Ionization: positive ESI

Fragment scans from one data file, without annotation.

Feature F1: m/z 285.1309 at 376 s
285.1309 1.00
61.0913 0.33
93.0644 0.30
237.2042 0.29

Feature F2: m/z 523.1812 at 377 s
218.2958 1.00
113.8462 0.99
150.9998 0.98
142.7241 0.96
144.6045 0.89
59.0950 0.87
56.6095 0.85
118.3154 0.85
108.2446 0.82
107.9449 0.81

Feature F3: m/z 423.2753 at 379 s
89.0599 1.00
110.6529 0.89
100.0166 0.84
119.1649 0.81
133.9797 0.80

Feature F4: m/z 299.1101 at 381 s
299.1098 1.00
213.0742 0.41
193.2587 0.33
84.1661 0.31

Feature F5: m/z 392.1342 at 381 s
184.0759 1.00
226.0860 0.74
250.0870 0.30
242.0827 0.15
85.0288 0.13
182.0597 0.13
197.0828 0.12
255.9932 0.09
169.8738 0.09

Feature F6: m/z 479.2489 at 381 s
70.5217 1.00
88.2540 0.93
144.3628 0.87
258.5851 0.87
157.5206 0.82

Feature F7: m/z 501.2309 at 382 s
501.2317 1.00
180.9625 0.13
60.9294 0.12
54.0332 0.12

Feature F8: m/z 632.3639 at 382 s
283.2065 1.00
301.2179 0.49
265.1965 0.43
105.0695 0.31
192.9923 0.31
107.8604 0.28
91.0554 0.27

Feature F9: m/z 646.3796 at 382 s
282.4489 1.00
247.7205 0.85
68.4629 0.79
75.2895 0.78
75.9725 0.76
131.3281 0.75

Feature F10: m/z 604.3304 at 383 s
102.5578 1.00
387.4857 0.98

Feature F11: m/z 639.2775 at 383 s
639.2767 1.00
193.6296 0.45
185.5584 0.44
92.2093 0.43
89.4334 0.42

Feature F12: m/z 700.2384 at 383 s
107.1155 1.00
143.9482 1.00
226.1270 0.91
197.9612 0.85
279.0957 0.83
677.8230 0.83

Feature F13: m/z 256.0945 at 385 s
75.6316 1.00
82.5194 0.92

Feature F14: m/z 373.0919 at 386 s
137.0233 1.00
137.0353 0.29
344.2578 0.22
70.9120 0.18

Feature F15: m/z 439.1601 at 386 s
259.0967 1.00
205.0506 0.38
343.7109 0.32
69.7513 0.28
79.4132 0.26
87.8266 0.25
75.1743 0.25
87.8195 0.24
57.8724 0.23

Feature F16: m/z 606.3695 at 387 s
87.0440 1.00
89.0598 0.17
560.9934 0.06
308.9744 0.05

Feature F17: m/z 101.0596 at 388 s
43.0179 1.00
59.0606 0.95
79.0179 0.68
47.0276 0.46

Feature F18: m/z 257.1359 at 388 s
257.1383 1.00
65.8980 0.64
174.2148 0.64
220.1675 0.61

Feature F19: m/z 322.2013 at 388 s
96.4156 1.00
212.8186 1.00
322.2027 0.91
59.6779 0.77
292.2845 0.74

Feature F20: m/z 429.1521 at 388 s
232.0694 1.00
429.1537 0.72
94.0384 0.51
401.2388 0.46
170.9719 0.46
387.3283 0.44

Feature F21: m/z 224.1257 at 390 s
224.1274 1.00
114.9477 0.70
65.0109 0.63
155.9750 0.61

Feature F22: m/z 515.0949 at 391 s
269.0425 1.00
318.0158 0.14
404.4532 0.14
385.0815 0.14
57.0420 0.13
175.0501 0.13
194.8196 0.13
81.9464 0.11

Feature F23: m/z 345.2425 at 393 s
158.2838 1.00
63.4274 0.90
77.2053 0.90
53.1352 0.88
162.9649 0.86
166.5632 0.81

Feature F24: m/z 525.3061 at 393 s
95.0858 1.00
75.5530 0.92

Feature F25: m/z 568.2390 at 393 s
205.0861 1.00
223.1439 0.79
101.0837 0.71
63.6591 0.65
215.6566 0.61
87.1760 0.60

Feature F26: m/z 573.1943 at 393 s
573.1978 1.00
353.8872 0.71
306.2023 0.66
517.5548 0.66
164.0996 0.65

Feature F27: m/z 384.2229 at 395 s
87.0440 1.00

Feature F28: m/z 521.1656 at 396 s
67.8066 1.00
137.0826 1.00

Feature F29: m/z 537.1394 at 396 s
522.4907 1.00
335.8925 0.91
438.4217 0.84
177.0539 0.83

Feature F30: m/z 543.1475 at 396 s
543.1479 1.00
78.0658 0.29
356.1621 0.28
196.1160 0.24
